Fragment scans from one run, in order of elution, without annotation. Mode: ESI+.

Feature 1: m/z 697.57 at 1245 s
No.	m/z	intensità (%)
1	57.071	3.1
2	71.086	4.6
3	85.102	3.1
4	105.001	11.1
5	120.966	2.3
6	207.185	100.0
7	208.189	11.7
8	285.162	5.2
9	311.294	2.9
10	490.813	3.1
11	577.519	3.3
12	588.766	2.8
13	599.498	2.9
14	697.569	23.5

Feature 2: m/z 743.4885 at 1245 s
No.	m/z	intensità (%)
1	59.050	5.3
2	69.045	1.9
3	71.086	2.9
4	95.086	1.8
5	105.001	3.0
6	173.079	1.9
7	195.002	100.0
8	196.005	2.3
9	467.203	7.0
10	549.487	8.9
11	550.490	2.2
12	692.975	1.6
13	735.382	1.8
14	743.488	93.6

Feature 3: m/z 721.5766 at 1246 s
No.	m/z	intensità (%)
1	226.951	3.1
2	347.291	5.4
3	397.274	100.0
4	398.277	23.5
5	399.273	1.5
6	467.204	1.8
7	721.578	20.5

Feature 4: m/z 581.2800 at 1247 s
No.	m/z	intensità (%)
1	89.059	1.3
2	207.185	1.5
3	226.951	2.6
4	242.924	2.4
5	277.214	4.2
6	311.295	4.3
7	327.195	100.0
8	328.199	16.0
9	368.223	1.5
10	400.843	1.9
11	450.821	3.3
12	490.813	1.8
13	579.532	1.5
14	581.278	56.9

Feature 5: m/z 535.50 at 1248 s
No.	m/z	intensità (%)
1	69.044	35.4
2	69.048	6.0
3	195.003	10.9
4	227.157	3.9
5	299.061	3.8
6	355.078	12.4
7	423.375	9.6
8	424.379	4.3
9	467.204	100.0
10	467.380	3.6
11	468.207	23.1
12	469.203	7.1
13	517.497	4.6
14	535.497	13.0

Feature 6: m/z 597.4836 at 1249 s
No.	m/z	intensità (%)
1	69.045	100.0
2	70.049	2.4
3	174.972	2.1
4	199.045	2.0
5	379.268	10.8
6	380.271	3.3
7	395.263	3.1
8	402.283	1.5
9	435.331	3.8
10	436.333	1.3
11	541.420	31.0
12	542.423	13.6
13	543.419	3.1
14	595.508	1.2

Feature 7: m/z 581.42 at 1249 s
No.	m/z	intensità (%)
1	89.060	1.4
2	207.184	1.5
3	226.951	2.8
4	242.926	2.2
5	277.213	5.1
6	311.293	3.5
7	327.195	100.0
8	328.199	19.1
9	329.194	3.0
10	368.221	1.4
11	400.844	1.5
12	450.820	2.9
13	579.537	1.5
14	581.425	27.3

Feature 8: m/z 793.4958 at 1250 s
No.	m/z	intensità (%)
1	69.045	10.3
2	81.070	2.8
3	95.086	2.7
4	198.974	100.0
5	216.984	6.9
6	265.250	4.4
7	339.287	2.7
8	467.201	4.8
9	515.271	2.9
10	537.250	1.7
11	603.533	27.6
12	604.537	15.5
13	605.533	4.0
14	793.487	49.3

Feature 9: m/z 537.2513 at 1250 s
No.	m/z	intensità (%)
1	69.045	28.5
2	226.951	3.0
3	299.060	3.1
4	355.078	6.5
5	403.240	3.0
6	423.375	5.6
7	424.378	3.1
8	467.204	36.4
9	468.207	18.5
10	469.204	8.5
11	517.497	3.2
12	535.412	5.3
13	535.498	6.2
14	537.251	100.0

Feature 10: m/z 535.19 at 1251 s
No.	m/z	intensità (%)
1	69.045	38.0
2	195.002	20.2
3	299.060	3.6
4	311.089	3.4
5	339.288	4.2
6	355.079	14.1
7	423.376	9.1
8	465.371	6.8
9	466.374	3.6
10	467.204	100.0
11	468.207	26.6
12	517.495	4.8
13	533.401	3.6
14	533.489	3.5

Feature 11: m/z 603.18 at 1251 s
No.	m/z	intensità (%)
1	69.045	18.2
2	71.086	1.9
3	89.060	1.9
4	95.086	2.6
5	97.101	2.3
6	198.964	2.0
7	226.951	3.1
8	311.089	4.0
9	355.079	11.9
10	465.370	3.2
11	467.204	100.0
12	468.207	26.9
13	469.203	3.7
14	601.444	2.4

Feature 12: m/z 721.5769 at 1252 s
No.	m/z	intensità (%)
1	226.951	5.3
2	243.940	1.7
3	347.291	4.1
4	348.294	1.4
5	397.273	100.0
6	398.277	23.2
7	399.274	1.9
8	467.204	1.3
9	674.299	1.2
10	721.578	21.8

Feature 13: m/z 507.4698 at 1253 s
No.	m/z	intensità (%)
1	96.995	1.8
2	195.003	2.8
3	198.964	3.1
4	242.954	3.2
5	311.089	6.0
6	355.079	21.5
7	356.081	2.1
8	450.411	2.0
9	467.204	100.0
10	468.207	21.1
11	488.438	1.4
12	489.462	8.3
13	490.465	3.5
14	507.469	52.3

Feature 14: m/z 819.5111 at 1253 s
No.	m/z	intensità (%)
1	198.974	100.0
2	216.984	5.5
3	226.950	4.5
4	327.227	3.7
5	343.221	3.5
6	467.203	3.0
7	515.275	2.9
8	537.254	4.8
9	635.308	2.5
10	637.312	1.6
11	755.244	9.5
12	756.253	6.8
13	757.246	3.4
14	819.508	54.3

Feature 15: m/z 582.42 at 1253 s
No.	m/z	intensità (%)
1	90.977	5.5
2	107.967	3.3
3	158.964	10.9
4	226.951	41.2
5	242.924	4.4
6	243.941	17.4
7	277.213	4.9
8	327.195	100.0
9	328.199	21.6
10	329.194	6.6
11	368.223	2.3
12	400.844	2.4
13	450.821	5.2
14	490.813	2.1

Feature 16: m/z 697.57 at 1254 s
No.	m/z	intensità (%)
1	57.071	3.5
2	71.086	4.1
3	85.102	3.8
4	105.001	10.1
5	207.185	100.0
6	208.188	11.4
7	226.951	3.0
8	285.161	4.2
9	490.811	6.7
10	540.787	3.5
11	577.518	3.2
12	588.764	3.1
13	599.496	4.0
14	697.570	25.1

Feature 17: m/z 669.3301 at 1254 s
No.	m/z	intensità (%)
1	69.045	50.8
2	90.977	5.2
3	158.964	5.9
4	226.950	12.6
5	229.001	5.9
6	243.940	8.8
7	311.294	5.5
8	467.203	100.0
9	489.359	5.0
10	545.422	12.9
11	546.422	6.3
12	613.459	12.7
13	614.459	7.7
14	669.327	65.3

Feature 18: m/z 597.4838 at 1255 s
No.	m/z	intensità (%)
1	69.045	100.0
2	70.049	2.7
3	174.972	2.3
4	199.044	1.9
5	379.268	11.0
6	380.270	3.6
7	395.263	3.4
8	402.284	1.8
9	435.331	3.6
10	436.332	1.6
11	541.420	31.3
12	542.422	15.1
13	543.419	3.0
14	595.510	1.5

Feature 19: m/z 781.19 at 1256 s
No.	m/z	intensità (%)
1	59.050	1.1
2	198.974	32.6
3	199.977	1.8
4	226.952	2.0
5	357.065	1.6
6	422.072	1.3
7	437.211	4.4
8	467.205	7.9
9	509.274	1.7
10	531.229	1.3
11	595.280	1.4
12	779.475	13.6
13	781.185	100.0

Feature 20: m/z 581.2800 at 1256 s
No.	m/z	intensità (%)
1	207.184	1.3
2	226.951	3.4
3	242.925	3.5
4	277.213	4.3
5	327.195	100.0
6	328.198	17.2
7	368.222	1.5
8	377.061	1.7
9	400.843	2.6
10	422.826	1.6
11	450.820	4.8
12	490.813	1.8
13	579.536	1.4
14	581.278	68.1

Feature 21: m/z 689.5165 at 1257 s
No.	m/z	intensità (%)
1	59.050	2.0
2	195.003	12.7
3	198.974	6.6
4	463.220	2.1
5	467.204	31.4
6	468.206	10.8
7	469.207	4.3
8	487.353	6.3
9	517.385	7.8
10	528.797	2.1
11	555.263	11.1
12	673.306	3.4
13	687.452	1.8
14	689.516	100.0

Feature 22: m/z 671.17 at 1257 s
No.	m/z	intensità (%)
1	69.045	31.8
2	226.952	5.0
3	229.001	3.0
4	355.078	4.0
5	467.204	100.0
6	468.207	24.2
7	469.203	3.6
8	489.358	2.6
9	545.423	5.1
10	546.425	3.0
11	613.460	4.1
12	614.466	4.6
13	669.326	22.0
14	669.436	5.8

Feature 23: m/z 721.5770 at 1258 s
No.	m/z	intensità (%)
1	158.963	1.5
2	226.951	9.8
3	243.940	4.0
4	347.290	5.1
5	397.273	100.0
6	398.276	23.1
7	399.273	2.0
8	537.169	1.6
9	553.164	1.1
10	588.766	1.2
11	674.303	1.2
12	721.578	22.1

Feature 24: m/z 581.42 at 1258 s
No.	m/z	intensità (%)
1	92.046	1.6
2	158.963	1.6
3	226.951	5.1
4	242.925	5.5
5	277.212	4.6
6	327.195	100.0
7	328.199	17.2
8	329.193	2.1
9	368.222	2.3
10	400.845	3.1
11	422.826	1.5
12	450.820	5.5
13	490.813	3.0
14	581.426	26.3

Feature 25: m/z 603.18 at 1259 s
No.	m/z	intensità (%)
1	69.045	9.6
2	95.086	1.6
3	198.964	1.6
4	226.951	3.0
5	243.941	1.6
6	311.089	3.5
7	355.079	11.2
8	356.082	1.8
9	407.842	1.5
10	465.370	2.3
11	467.204	100.0
12	468.207	24.6
13	469.204	2.5
14	601.419	2.6

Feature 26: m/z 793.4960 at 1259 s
No.	m/z	intensità (%)
1	69.045	4.6
2	198.974	100.0
3	199.977	3.3
4	216.984	6.7
5	265.252	3.4
6	301.210	1.3
7	463.217	1.4
8	467.204	3.6
9	511.240	1.3
10	515.272	2.9
11	537.255	4.4
12	603.534	19.2
13	604.537	9.4
14	605.541	1.3

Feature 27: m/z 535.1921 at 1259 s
No.	m/z	intensità (%)
1	69.045	21.0
2	176.992	2.8
3	195.003	20.8
4	226.951	3.5
5	299.060	2.6
6	311.089	3.8
7	339.288	4.1
8	355.078	14.6
9	423.375	5.5
10	465.371	4.4
11	467.204	100.0
12	468.207	25.4
13	469.206	3.5
14	517.498	2.9

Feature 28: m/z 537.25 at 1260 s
No.	m/z	intensità (%)
1	69.045	19.2
2	226.951	2.8
3	299.061	2.8
4	311.089	2.5
5	355.078	8.1
6	356.083	2.2
7	423.375	3.2
8	467.204	44.2
9	468.207	21.5
10	469.205	9.9
11	495.304	2.6
12	535.406	3.6
13	535.499	3.9
14	537.251	100.0

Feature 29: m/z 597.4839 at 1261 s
No.	m/z	intensità (%)
1	69.045	100.0
2	70.049	2.6
3	174.972	2.0
4	199.045	1.7
5	379.268	10.7
6	380.270	3.1
7	395.263	3.2
8	402.284	2.3
9	435.331	3.5
10	463.358	1.4
11	541.420	29.9
12	542.423	13.9
13	543.420	2.6
14	595.508	1.9

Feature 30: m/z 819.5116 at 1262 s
No.	m/z	intensità (%)
1	198.974	100.0
2	216.984	6.5
3	226.950	5.2
4	327.227	3.6
5	343.221	2.6
6	463.217	3.9
7	467.204	2.6
8	515.275	4.8
9	537.253	5.5
10	635.315	2.8
11	636.318	4.0
12	755.250	7.5
13	756.248	5.6
14	819.510	57.7

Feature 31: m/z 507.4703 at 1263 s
No.	m/z	intensità (%)
1	176.992	1.6
2	195.002	4.3
3	198.964	3.7
4	242.954	3.2
5	311.089	6.3
6	313.273	1.8
7	355.079	21.4
8	356.081	2.4
9	450.411	1.8
10	467.204	100.0
11	468.207	21.2
12	489.462	4.3
13	490.466	2.1
14	507.469	29.0

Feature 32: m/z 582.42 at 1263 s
No.	m/z	intensità (%)
1	90.977	11.5
2	107.967	9.7
3	158.964	29.1
4	175.954	4.9
5	226.951	100.0
6	242.925	9.2
7	243.941	41.9
8	277.213	3.6
9	327.195	73.7
10	328.199	15.8
11	329.194	4.2
12	400.843	3.3
13	450.820	7.6
14	490.811	3.7

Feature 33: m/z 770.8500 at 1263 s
No.	m/z	intensità (%)
1	90.977	2.3
2	95.086	1.1
3	158.963	4.3
4	176.992	2.6
5	195.002	100.0
6	196.006	2.4
7	226.951	37.2
8	294.938	1.5
9	362.925	5.5
10	430.911	1.3
11	577.517	10.0
12	578.521	3.1
13	599.499	3.6
14	600.504	1.2

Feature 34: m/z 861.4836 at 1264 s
No.	m/z	intensità (%)
1	68.011	1.2
2	95.002	1.2
3	198.974	74.9
4	216.984	1.9
5	226.950	2.4
6	227.252	1.4
7	412.736	1.6
8	467.206	1.6
9	537.254	1.9
10	695.070	1.7
11	792.492	2.1
12	793.494	100.0
13	794.499	47.2
14	795.498	2.5

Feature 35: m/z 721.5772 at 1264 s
No.	m/z	intensità (%)
1	90.976	2.2
2	158.964	4.0
3	226.951	25.5
4	243.941	10.3
5	347.291	5.2
6	348.294	1.7
7	397.273	100.0
8	398.277	25.0
9	399.276	2.5
10	467.205	1.9
11	537.173	2.7
12	553.166	1.7
13	588.769	1.7
14	721.581	20.8

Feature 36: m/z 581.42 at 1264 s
No.	m/z	intensità (%)
1	174.936	2.0
2	226.951	7.7
3	242.925	12.6
4	277.212	5.6
5	327.195	100.0
6	328.199	19.1
7	368.222	2.0
8	377.060	3.3
9	400.843	4.8
10	422.823	3.4
11	450.821	9.9
12	472.802	2.4
13	490.813	5.3
14	581.428	25.4

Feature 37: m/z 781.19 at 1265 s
No.	m/z	intensità (%)
1	95.086	1.7
2	158.964	1.5
3	195.004	1.9
4	198.974	47.9
5	216.985	2.6
6	226.951	8.3
7	306.883	1.7
8	435.198	2.5
9	437.209	5.3
10	451.229	1.7
11	467.206	8.3
12	711.374	2.2
13	779.466	19.7
14	781.186	100.0

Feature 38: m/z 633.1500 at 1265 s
No.	m/z	intensità (%)
1	90.977	6.7
2	158.964	14.2
3	226.951	100.0
4	294.938	1.8
5	362.925	4.8
6	633.149	13.6

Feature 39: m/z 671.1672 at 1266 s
No.	m/z	intensità (%)
1	69.045	9.8
2	90.977	2.2
3	158.964	2.7
4	226.951	7.6
5	243.940	3.6
6	355.078	4.7
7	467.204	100.0
8	468.207	25.8
9	469.206	3.1
10	490.813	2.4
11	545.422	2.3
12	613.457	1.6
13	669.328	11.9
14	669.438	2.9

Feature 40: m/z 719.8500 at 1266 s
No.	m/z	intensità (%)
1	90.977	7.4
2	158.964	13.2
3	226.951	93.8
4	242.925	6.0
5	243.941	35.3
6	311.929	4.9
7	347.291	4.2
8	362.925	5.1
9	379.915	4.3
10	397.273	100.0
11	490.812	9.4
12	540.789	9.0
13	558.800	7.0
14	673.302	3.8

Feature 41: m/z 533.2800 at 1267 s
No.	m/z	intensità (%)
1	73.029	14.0
2	90.977	7.9
3	107.967	12.8
4	158.964	13.0
5	175.954	6.1
6	176.992	6.5
7	195.002	60.3
8	226.951	14.6
9	243.941	17.3
10	339.288	15.9
11	355.078	9.9
12	465.371	7.5
13	467.203	100.0
14	533.282	9.4

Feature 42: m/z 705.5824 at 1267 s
No.	m/z	intensità (%)
1	90.977	2.3
2	158.963	2.7
3	198.974	4.2
4	226.951	24.1
5	227.954	7.2
6	228.955	3.5
7	261.130	2.0
8	362.926	1.6
9	467.202	3.3
10	528.796	2.6
11	550.780	1.8
12	569.281	7.3
13	570.288	2.5
14	705.581	100.0

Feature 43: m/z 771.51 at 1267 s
No.	m/z	intensità (%)
1	90.977	3.9
2	158.964	6.6
3	176.992	2.3
4	195.002	100.0
5	196.006	3.2
6	226.951	73.9
7	227.954	3.1
8	294.938	4.1
9	362.925	12.5
10	467.205	2.3
11	569.281	2.8
12	577.517	8.6
13	578.522	4.4
14	599.500	3.3

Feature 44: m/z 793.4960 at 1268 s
No.	m/z	intensità (%)
1	176.992	2.1
2	198.974	100.0
3	199.977	2.4
4	216.985	6.6
5	226.951	1.9
6	265.251	2.1
7	480.822	4.0
8	511.239	1.9
9	515.274	3.6
10	537.251	3.9
11	548.812	3.8
12	603.532	15.2
13	604.536	7.9
14	793.491	52.2

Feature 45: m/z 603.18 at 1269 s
No.	m/z	intensità (%)
1	69.045	3.3
2	107.967	1.3
3	158.963	2.8
4	198.964	1.7
5	226.951	6.3
6	243.940	3.2
7	264.927	1.3
8	311.089	2.5
9	352.835	1.2
10	355.078	12.2
11	465.370	1.3
12	467.204	100.0
13	468.207	25.6
14	469.205	2.6

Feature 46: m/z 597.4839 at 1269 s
No.	m/z	intensità (%)
1	69.045	100.0
2	70.049	2.8
3	198.974	4.7
4	226.951	3.8
5	379.268	10.3
6	395.263	3.3
7	402.283	2.9
8	435.331	3.8
9	437.203	6.1
10	463.358	3.4
11	529.249	9.1
12	530.255	2.8
13	541.420	33.0
14	542.422	14.7

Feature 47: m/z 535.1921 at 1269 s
No.	m/z	intensità (%)
1	69.045	7.4
2	158.964	3.2
3	176.992	3.6
4	195.003	28.7
5	226.951	4.4
6	311.089	3.4
7	339.288	5.9
8	340.293	2.7
9	355.079	12.8
10	465.372	2.4
11	467.204	100.0
12	468.207	23.6
13	469.203	3.5
14	533.279	3.3

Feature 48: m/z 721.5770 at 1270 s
No.	m/z	intensità (%)
1	90.977	6.2
2	107.967	3.3
3	158.964	13.5
4	226.951	100.0
5	227.954	5.2
6	243.941	36.7
7	311.929	5.2
8	347.291	3.5
9	362.925	5.0
10	379.915	4.0
11	397.273	64.6
12	398.277	13.9
13	451.244	3.0
14	721.580	14.3

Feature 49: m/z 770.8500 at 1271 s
No.	m/z	intensità (%)
1	90.977	4.5
2	158.964	8.4
3	195.003	41.8
4	196.006	1.2
5	226.951	100.0
6	227.954	3.3
7	294.938	5.7
8	362.925	18.0
9	430.913	2.5
10	577.518	3.8
11	578.522	1.6
12	599.499	1.5

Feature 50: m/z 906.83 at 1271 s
No.	m/z	intensità (%)
1	90.977	3.9
2	158.964	5.4
3	198.973	1.0
4	226.951	100.0
5	227.954	3.3
6	294.938	10.9
7	362.925	49.7
8	363.928	3.2
9	430.912	17.9
10	431.917	1.2
11	467.204	1.2

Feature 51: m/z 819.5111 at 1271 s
No.	m/z	intensità (%)
1	90.977	3.3
2	158.964	3.5
3	198.974	100.0
4	199.976	2.7
5	216.984	5.6
6	226.951	7.2
7	327.226	2.3
8	343.221	2.9
9	345.236	1.5
10	463.219	3.4
11	515.272	4.6
12	537.254	5.4
13	636.317	1.7
14	819.509	56.0

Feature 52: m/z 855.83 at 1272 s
No.	m/z	intensità (%)
1	90.977	5.3
2	158.963	8.0
3	226.951	100.0
4	242.925	17.6
5	243.941	27.4
6	294.938	7.3
7	311.928	10.7
8	362.925	23.2
9	378.898	4.2
10	379.915	13.8
11	430.914	5.4
12	447.902	8.6
13	540.788	4.7
14	558.798	4.8

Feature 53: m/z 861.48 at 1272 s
No.	m/z	intensità (%)
1	90.977	7.6
2	92.047	1.8
3	158.963	5.9
4	198.974	78.3
5	199.978	2.8
6	216.984	3.8
7	226.950	10.2
8	480.819	6.9
9	537.253	3.8
10	548.811	7.8
11	791.475	1.7
12	793.494	100.0
13	794.497	50.8
14	795.497	3.7

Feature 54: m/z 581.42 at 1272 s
No.	m/z	intensità (%)
1	90.977	2.9
2	106.951	17.2
3	158.964	6.2
4	174.938	18.2
5	226.951	29.0
6	242.925	100.0
7	277.212	3.1
8	327.195	60.8
9	328.199	10.8
10	377.062	3.1
11	400.843	3.5
12	450.820	7.3
13	490.812	3.4
14	581.428	14.6

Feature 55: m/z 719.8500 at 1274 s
No.	m/z	intensità (%)
1	90.977	8.3
2	106.951	4.7
3	158.964	13.5
4	174.938	5.3
5	226.951	100.0
6	242.925	55.1
7	243.942	29.2
8	244.923	5.6
9	311.928	3.8
10	362.925	6.8
11	397.273	33.2
12	490.811	9.0
13	540.789	9.1
14	558.800	7.6

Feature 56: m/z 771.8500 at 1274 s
No.	m/z	intensità (%)
1	90.977	4.9
2	158.964	8.9
3	195.002	26.9
4	226.951	100.0
5	227.954	4.3
6	228.956	1.4
7	294.938	5.9
8	362.925	18.2
9	363.928	1.4
10	430.913	2.9
11	569.281	1.7
12	577.518	2.2
13	599.501	1.0

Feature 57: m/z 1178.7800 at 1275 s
No.	m/z	intensità (%)
1	90.977	3.0
2	158.964	5.6
3	226.951	50.8
4	294.938	10.9
5	362.925	75.8
6	363.928	4.5
7	430.913	100.0
8	431.916	5.9
9	498.899	21.7
10	499.901	1.4
11	566.886	9.8
12	858.666	1.9
13	898.662	1.6
14	928.631	1.7

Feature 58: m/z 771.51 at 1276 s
No.	m/z	intensità (%)
1	90.977	4.2
2	158.964	8.5
3	195.003	62.8
4	196.006	2.0
5	226.951	100.0
6	227.954	3.9
7	294.938	5.6
8	362.925	17.6
9	363.929	1.7
10	430.912	2.8
11	569.281	2.8
12	577.517	5.7
13	578.521	2.9
14	599.500	2.1

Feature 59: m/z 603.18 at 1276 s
No.	m/z	intensità (%)
1	69.045	2.1
2	69.070	1.6
3	83.086	1.4
4	95.086	1.9
5	97.101	1.6
6	198.965	1.4
7	226.951	2.5
8	242.954	1.4
9	311.088	2.9
10	355.079	13.1
11	356.082	2.0
12	467.204	100.0
13	468.207	26.6
14	469.206	2.7

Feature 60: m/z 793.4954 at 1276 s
No.	m/z	intensità (%)
1	95.086	2.5
2	198.974	100.0
3	199.977	2.5
4	216.985	6.5
5	265.252	3.9
6	463.218	2.5
7	480.824	4.6
8	515.275	3.8
9	537.255	4.9
10	548.812	4.4
11	603.533	28.1
12	604.537	14.8
13	605.544	3.5
14	793.493	54.4

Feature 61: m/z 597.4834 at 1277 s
No.	m/z	intensità (%)
1	69.045	100.0
2	198.974	9.1
3	242.925	2.6
4	258.899	2.7
5	379.268	8.8
6	380.271	3.5
7	395.264	2.8
8	435.331	3.4
9	437.203	10.7
10	438.206	3.0
11	529.250	15.6
12	530.254	5.4
13	541.420	32.1
14	542.423	13.3

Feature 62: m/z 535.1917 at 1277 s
No.	m/z	intensità (%)
1	69.045	8.1
2	176.992	11.7
3	195.002	88.0
4	196.006	4.7
5	226.950	2.9
6	311.089	3.3
7	339.288	18.3
8	340.291	6.8
9	341.303	3.7
10	355.079	14.1
11	467.204	100.0
12	468.207	26.4
13	469.204	4.1
14	533.284	9.2

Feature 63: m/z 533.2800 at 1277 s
No.	m/z	intensità (%)
1	73.029	8.7
2	89.060	2.6
3	133.086	2.6
4	176.992	9.2
5	195.002	100.0
6	196.006	3.3
7	269.038	2.1
8	339.288	25.0
9	340.292	7.0
10	355.078	5.1
11	441.236	3.8
12	465.373	1.9
13	467.204	45.6
14	533.283	16.8

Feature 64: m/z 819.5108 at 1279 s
No.	m/z	intensità (%)
1	176.992	1.6
2	198.974	100.0
3	199.978	2.2
4	216.984	5.6
5	226.951	1.9
6	327.226	3.7
7	463.217	4.5
8	515.273	5.0
9	516.277	1.5
10	537.256	6.5
11	538.258	1.5
12	755.250	1.7
13	801.500	1.6
14	819.509	57.3

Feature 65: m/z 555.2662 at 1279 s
No.	m/z	intensità (%)
1	62.982	1.4
2	198.974	100.0
3	199.977	3.1
4	216.923	5.1
5	216.985	5.1
6	226.951	5.8
7	435.197	2.2
8	437.210	1.4
9	463.218	39.4
10	464.222	8.7
11	465.233	3.1
12	487.353	1.5
13	553.283	1.2
14	555.266	58.2

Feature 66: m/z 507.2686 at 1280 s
No.	m/z	intensità (%)
1	176.992	13.8
2	195.002	38.9
3	198.964	2.9
4	311.089	5.2
5	313.273	15.4
6	314.276	2.9
7	355.079	20.8
8	392.856	3.1
9	415.220	6.5
10	467.204	100.0
11	468.207	9.1
12	489.256	3.5
13	489.460	2.7
14	507.268	27.1

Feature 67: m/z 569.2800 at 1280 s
No.	m/z	intensità (%)
1	158.964	8.1
2	198.974	100.0
3	216.984	6.4
4	226.951	32.3
5	227.954	10.2
6	322.866	8.6
7	345.064	4.6
8	390.853	35.6
9	391.852	7.3
10	392.851	6.2
11	460.808	13.6
12	477.234	25.1
13	478.236	5.8
14	569.281	60.4

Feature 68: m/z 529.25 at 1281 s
No.	m/z	intensità (%)
1	122.924	2.8
2	198.974	82.2
3	199.977	2.6
4	339.288	30.4
5	340.292	8.1
6	355.309	3.1
7	416.819	3.0
8	422.820	2.7
9	437.202	100.0
10	438.206	25.2
11	511.356	4.0
12	512.439	3.7
13	527.391	12.6
14	529.250	41.5

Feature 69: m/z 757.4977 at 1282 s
No.	m/z	intensità (%)
1	95.086	3.7
2	184.073	5.8
3	195.003	100.0
4	196.007	1.8
5	220.934	3.9
6	288.921	34.8
7	350.891	16.1
8	418.878	29.1
9	486.867	6.2
10	555.265	10.0
11	563.501	11.4
12	564.504	4.1
13	585.482	1.9
14	757.503	4.2

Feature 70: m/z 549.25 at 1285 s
No.	m/z	intensità (%)
1	90.977	17.9
2	195.003	13.2
3	220.934	11.2
4	232.928	43.7
5	250.938	29.9
6	282.904	12.8
7	339.219	14.2
8	350.892	19.0
9	457.200	14.2
10	475.212	100.0
11	476.215	25.1
12	480.844	12.1
13	493.222	33.4
14	549.248	22.8

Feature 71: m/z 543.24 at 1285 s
No.	m/z	intensità (%)
1	232.928	100.0
2	250.938	71.5
3	255.943	30.2
4	272.958	36.6
5	275.116	65.3
6	305.072	27.6
7	362.885	27.4
8	367.072	31.6
9	385.083	79.0
10	388.844	38.4
11	416.839	63.4
12	478.195	33.1
13	479.198	42.9
14	497.208	68.7

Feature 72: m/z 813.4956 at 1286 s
No.	m/z	intensità (%)
1	321.209	17.0
2	339.222	43.3
3	339.288	100.0
4	340.291	25.0
5	362.237	15.1
6	457.203	13.0
7	475.212	89.7
8	476.215	18.3
9	493.223	12.3
10	531.241	18.7
11	549.246	17.7
12	757.468	25.5
13	758.471	11.0
14	813.493	64.3

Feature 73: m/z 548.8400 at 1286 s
No.	m/z	intensità (%)
1	84.960	11.2
2	195.002	13.1
3	228.978	11.5
4	232.928	70.1
5	250.938	50.6
6	255.944	18.1
7	273.954	12.0
8	339.220	12.2
9	350.891	12.7
10	457.199	17.4
11	475.212	100.0
12	476.215	24.0
13	480.842	11.4
14	493.222	31.1

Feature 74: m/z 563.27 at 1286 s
No.	m/z	intensità (%)
1	84.960	19.6
2	228.978	18.3
3	232.927	90.4
4	250.938	67.0
5	255.943	29.0
6	273.953	14.7
7	350.892	14.3
8	449.196	48.8
9	467.206	44.3
10	489.227	55.0
11	490.227	19.5
12	507.239	32.3
13	523.232	100.0
14	563.263	21.7

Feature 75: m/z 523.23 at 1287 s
No.	m/z	intensità (%)
1	84.960	17.6
2	90.977	30.5
3	204.933	9.8
4	214.917	12.1
5	220.934	17.7
6	232.927	100.0
7	250.938	68.9
8	255.943	30.8
9	273.954	19.2
10	282.904	57.5
11	300.915	30.3
12	323.931	12.1
13	350.892	28.2
14	353.305	9.0

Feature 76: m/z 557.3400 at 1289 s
No.	m/z	intensità (%)
1	214.916	14.2
2	232.927	92.2
3	250.938	62.8
4	255.943	25.9
5	273.954	14.1
6	344.874	26.3
7	362.885	100.0
8	363.888	6.6
9	380.895	65.7
10	385.901	29.2
11	403.911	13.4
12	457.830	5.0
13	474.832	15.2
14	492.842	9.5

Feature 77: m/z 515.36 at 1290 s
No.	m/z	intensità (%)
1	84.960	10.1
2	211.030	6.1
3	214.916	16.4
4	229.040	6.2
5	232.927	100.0
6	239.026	16.4
7	250.938	70.1
8	255.943	13.5
9	273.954	9.3
10	344.873	8.3
11	353.126	8.4
12	362.885	44.0
13	380.895	27.9
14	416.845	6.9

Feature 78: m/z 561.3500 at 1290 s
No.	m/z	intensità (%)
1	84.960	17.9
2	214.917	14.1
3	232.928	100.0
4	236.920	14.4
5	250.938	73.3
6	254.931	11.2
7	255.943	27.3
8	273.954	15.3
9	362.885	15.3
10	366.878	28.4
11	384.888	25.3
12	389.893	9.2
13	489.227	21.4
14	507.236	11.1

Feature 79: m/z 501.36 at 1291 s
No.	m/z	intensità (%)
1	84.960	15.0
2	204.933	7.3
3	214.916	12.6
4	232.927	100.0
5	250.938	69.9
6	255.943	25.5
7	273.954	19.0
8	362.885	7.9
9	380.895	6.4
10	386.853	5.8
11	395.858	8.9
12	400.852	7.0
13	409.856	13.5
14	410.847	6.1

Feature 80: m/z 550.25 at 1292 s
No.	m/z	intensità (%)
1	84.960	16.3
2	214.916	14.0
3	232.928	100.0
4	250.938	77.1
5	255.943	28.3
6	273.954	20.7
7	339.220	15.3
8	457.201	14.1
9	459.819	36.1
10	468.824	21.9
11	471.327	20.2
12	475.212	95.9
13	476.215	27.8
14	493.223	24.1

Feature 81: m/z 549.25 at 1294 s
No.	m/z	intensità (%)
1	84.960	13.0
2	232.927	76.2
3	250.938	56.8
4	255.943	21.9
5	273.954	12.9
6	339.220	13.4
7	447.825	13.8
8	456.832	13.6
9	457.201	11.8
10	475.212	100.0
11	476.215	27.8
12	493.223	28.7
13	498.227	12.5
14	549.249	22.6

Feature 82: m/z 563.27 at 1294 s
No.	m/z	intensità (%)
1	214.917	8.4
2	232.927	57.3
3	250.938	40.7
4	255.943	14.1
5	273.953	9.4
6	285.004	6.4
7	449.196	21.5
8	467.206	21.7
9	489.228	30.4
10	490.229	10.1
11	507.238	16.8
12	523.232	100.0
13	524.236	12.4
14	563.264	30.4

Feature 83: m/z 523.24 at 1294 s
No.	m/z	intensità (%)
1	84.960	16.6
2	90.977	33.0
3	204.933	9.9
4	214.917	14.7
5	220.934	14.6
6	232.928	100.0
7	250.938	66.0
8	255.943	25.2
9	273.954	15.0
10	282.904	52.7
11	300.915	24.3
12	323.930	10.4
13	350.891	25.2
14	353.303	10.5

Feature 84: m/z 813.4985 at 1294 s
No.	m/z	intensità (%)
1	321.209	15.0
2	339.221	39.4
3	339.288	100.0
4	340.291	21.4
5	362.235	8.5
6	419.187	8.2
7	457.197	12.3
8	475.212	66.4
9	476.215	23.3
10	531.240	15.2
11	549.250	17.3
12	757.465	24.1
13	758.466	8.5
14	813.494	63.4

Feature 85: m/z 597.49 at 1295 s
No.	m/z	intensità (%)
1	69.045	100.0
2	214.916	6.0
3	232.927	32.1
4	250.938	22.4
5	255.943	8.7
6	344.874	7.8
7	362.885	31.6
8	379.268	11.3
9	380.896	21.5
10	385.901	8.7
11	474.831	10.3
12	492.841	8.0
13	541.420	33.2
14	542.422	13.8

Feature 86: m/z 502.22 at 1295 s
No.	m/z	intensità (%)
1	84.960	14.3
2	214.916	13.5
3	232.927	100.0
4	250.938	72.9
5	255.943	23.3
6	273.954	17.5
7	388.844	55.3
8	395.856	10.1
9	406.853	17.0
10	409.856	14.1
11	410.849	9.1
12	416.839	52.4
13	418.864	11.1
14	434.849	19.1

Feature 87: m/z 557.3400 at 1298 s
No.	m/z	intensità (%)
1	214.916	9.0
2	232.927	52.4
3	250.938	38.6
4	255.943	12.2
5	344.874	24.5
6	362.885	100.0
7	380.895	69.2
8	385.901	28.8
9	403.911	12.3
10	457.832	10.6
11	466.839	9.6
12	474.832	44.2
13	492.842	28.4
14	515.859	11.8

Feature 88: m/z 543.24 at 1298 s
No.	m/z	intensità (%)
1	84.960	15.8
2	232.927	100.0
3	250.938	72.1
4	255.944	24.5
5	273.954	15.8
6	275.115	21.5
7	362.886	16.3
8	385.083	25.9
9	388.844	44.3
10	416.839	55.8
11	434.849	17.7
12	451.831	22.5
13	479.196	19.8
14	497.207	24.4

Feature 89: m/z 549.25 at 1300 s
No.	m/z	intensità (%)
1	228.978	11.9
2	232.928	36.5
3	250.938	27.5
4	255.943	10.2
5	339.220	15.4
6	350.891	10.4
7	456.833	11.6
8	457.200	14.1
9	475.212	100.0
10	476.215	26.4
11	493.223	31.9
12	494.225	10.0
13	498.228	11.3
14	549.249	24.4

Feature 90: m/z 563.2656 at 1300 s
No.	m/z	intensità (%)
1	84.960	9.1
2	228.978	18.5
3	232.927	43.1
4	250.938	29.4
5	255.944	9.6
6	285.003	10.2
7	449.196	52.2
8	467.206	38.5
9	489.227	50.9
10	490.229	20.1
11	507.237	26.9
12	523.232	100.0
13	524.233	8.9
14	563.264	20.7

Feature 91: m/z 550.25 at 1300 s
No.	m/z	intensità (%)
1	228.978	12.1
2	232.927	44.6
3	250.938	29.8
4	255.943	10.0
5	339.220	11.3
6	450.815	10.9
7	456.832	10.3
8	457.200	13.8
9	459.820	21.7
10	468.825	17.6
11	475.212	100.0
12	476.216	27.0
13	493.223	30.1
14	498.228	11.3

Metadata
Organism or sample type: Nostoc punctiforme
Instrument: Q Exactive
Preparation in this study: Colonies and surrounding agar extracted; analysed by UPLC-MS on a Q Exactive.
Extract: colony and surrounding agar
Strain: ATCC 29133 (PCC 73102)
Genotype: pks2 knockout
Project: Nostoc punctiforme ATCC 29133
Accession: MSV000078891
